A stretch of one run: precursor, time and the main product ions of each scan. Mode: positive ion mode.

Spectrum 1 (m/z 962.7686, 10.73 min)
-----
95.0872(17)
147.1193(16)
189.1599(16)
243.2085(19)
259.2049(15)
261.2217(37)
263.2375(31)
269.1057(16)
277.2119(27)
337.2687(16)
339.1916(21)
445.2592(22)
525.3493(18)
597.4799(27)
599.4993(32)
613.4759(21)
655.4752(16)
685.4616(58)
697.4745(22)
725.4970(100)
749.5093(19)
766.6162(15)
791.5400(30)
819.5790(17)
837.5923(46)
839.5986(26)
861.6195(21)
879.6292(54)
-----

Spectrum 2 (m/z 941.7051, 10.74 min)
-----
181.0464(14)
317.2066(14)
335.2175(31)
377.2706(15)
449.2847(16)
461.3609(35)
541.3878(17)
549.3741(13)
629.4696(29)
683.4832(19)
684.4908(16)
701.4971(47)
702.4973(20)
713.4964(14)
723.5196(14)
724.5257(28)
740.5873(26)
741.5256(29)
742.5267(14)
765.5291(29)
766.5277(15)
835.6028(43)
836.6103(26)
853.6148(100)
854.6173(52)
855.6223(18)
923.6937(16)
941.7026(26)
-----

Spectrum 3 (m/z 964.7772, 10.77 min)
-----
317.2091(20)
335.2195(27)
487.3696(17)
525.3493(18)
567.3996(20)
597.3720(16)
637.4817(17)
655.4823(21)
667.4579(19)
685.4687(37)
697.4890(17)
710.5096(16)
725.4942(84)
726.4980(29)
727.5102(48)
739.5138(16)
750.5392(31)
766.6069(25)
767.5444(31)
791.5471(30)
837.5856(16)
838.5882(16)
839.6017(57)
840.6078(17)
861.6236(30)
879.6317(100)
880.6321(39)
949.7061(19)
-----

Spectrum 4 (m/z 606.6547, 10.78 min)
-----
109.1012(4)
195.1272(4)
215.1756(3)
267.2696(13)
284.3468(4)
286.3261(3)
296.0605(4)
296.3299(9)
297.3364(4)
323.3308(13)
339.3481(4)
340.2729(4)
352.3251(3)
352.3884(12)
353.3876(5)
355.3448(3)
370.3602(4)
423.2534(4)
588.6551(3)
590.6650(4)
604.6185(3)
604.6652(10)
606.6548(100)
-----

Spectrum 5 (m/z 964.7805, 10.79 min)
-----
335.2145(37)
417.2984(22)
473.3550(19)
487.3722(35)
575.3892(29)
597.3759(19)
615.4258(19)
637.4864(19)
655.4872(34)
685.4797(21)
697.4971(23)
709.4729(31)
725.4944(33)
727.5106(52)
728.5157(19)
749.5300(24)
750.5383(46)
751.5396(19)
766.6100(26)
767.5400(61)
768.5527(26)
837.6174(29)
839.5986(53)
840.6066(20)
861.6199(37)
879.6325(100)
880.6381(36)
949.7101(24)
-----

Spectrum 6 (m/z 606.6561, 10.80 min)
-----
113.0981(3)
114.0610(4)
215.1735(4)
267.2473(3)
267.2900(3)
282.3129(3)
284.3178(3)
296.3305(17)
298.3372(3)
299.3682(3)
323.3304(11)
325.3650(3)
328.3762(4)
336.3701(3)
340.3768(4)
352.3185(3)
352.3933(4)
356.3819(4)
383.3063(4)
588.6394(4)
590.6594(4)
603.4498(4)
604.6655(11)
606.6542(100)
-----

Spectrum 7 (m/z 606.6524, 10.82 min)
-----
210.1203(2)
225.0997(3)
267.2302(2)
267.2692(6)
281.2985(2)
282.3166(7)
284.2944(5)
284.3246(6)
296.2899(3)
296.3370(5)
323.3222(3)
340.3896(3)
352.3928(7)
354.4104(2)
590.6534(4)
604.6487(8)
606.6525(100)
-----

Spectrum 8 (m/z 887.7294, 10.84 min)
-----
181.0462(13)
240.0602(24)
253.0662(18)
335.2106(12)
377.2626(35)
436.2786(22)
437.2866(12)
449.2888(53)
450.2861(13)
461.3575(100)
462.3607(31)
520.3757(13)
533.3826(21)
573.4877(35)
574.4901(17)
575.4336(11)
632.4924(12)
645.5040(29)
715.5872(19)
716.5876(20)
745.5983(16)
797.6239(17)
798.6227(11)
867.6959(15)
869.7216(24)
870.7288(16)
885.7128(17)
887.7358(73)
-----

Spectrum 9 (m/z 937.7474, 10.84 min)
-----
109.1043(12)
261.2221(11)
335.2187(19)
501.3502(28)
573.3827(12)
611.4598(11)
643.4547(13)
645.4726(27)
661.4647(46)
673.4678(25)
682.5099(14)
683.5061(12)
684.4939(16)
701.4959(32)
713.4980(12)
725.4987(96)
726.4903(25)
741.4826(16)
795.5735(62)
796.5770(14)
807.6179(18)
808.6096(13)
813.5834(100)
814.5862(28)
835.5950(13)
853.6204(47)
934.7159(13)
937.7511(18)
-----

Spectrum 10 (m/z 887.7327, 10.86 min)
-----
240.0620(24)
317.2096(17)
335.2225(14)
337.2321(16)
377.2621(30)
436.2786(31)
449.2851(69)
450.2870(15)
461.3577(100)
462.3616(33)
463.2969(15)
491.3224(17)
533.3800(26)
573.4824(40)
574.4859(16)
633.4904(17)
645.5034(24)
715.5837(34)
716.5837(21)
717.5914(15)
745.5914(28)
797.6329(28)
798.6313(17)
867.7014(30)
869.7155(22)
870.7152(18)
885.7175(28)
887.7238(66)
-----

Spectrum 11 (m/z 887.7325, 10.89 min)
-----
181.0476(35)
240.0595(25)
253.0671(26)
335.2179(31)
377.2656(43)
391.2796(19)
436.2769(37)
449.2878(86)
450.2917(23)
461.3619(100)
462.3624(26)
534.3831(18)
573.4849(54)
574.4886(22)
632.4897(23)
633.4948(22)
645.5077(27)
715.5803(39)
716.5952(35)
745.5979(52)
746.6030(19)
797.6265(71)
798.6302(33)
867.7063(27)
869.7151(38)
870.7280(19)
885.7175(40)
887.7289(84)
-----

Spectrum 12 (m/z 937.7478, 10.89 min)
-----
261.2170(15)
319.2139(15)
445.2521(13)
462.2881(13)
501.3493(23)
502.3651(11)
517.3829(11)
661.4658(19)
673.4612(15)
682.5097(15)
683.4852(19)
683.5128(20)
684.4879(43)
701.4971(100)
702.4959(18)
725.4973(19)
765.6053(14)
766.6246(18)
795.5692(35)
807.6113(25)
808.6091(20)
813.5877(64)
814.5853(13)
851.7025(11)
853.6103(13)
933.7335(19)
934.7172(20)
937.7523(34)
-----

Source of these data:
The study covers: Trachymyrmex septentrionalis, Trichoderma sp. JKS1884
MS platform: maXis
Sample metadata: material: fungus garden; extract: dichloromethane:methanol 2:1; time: day 4; treatment: PBS control
Data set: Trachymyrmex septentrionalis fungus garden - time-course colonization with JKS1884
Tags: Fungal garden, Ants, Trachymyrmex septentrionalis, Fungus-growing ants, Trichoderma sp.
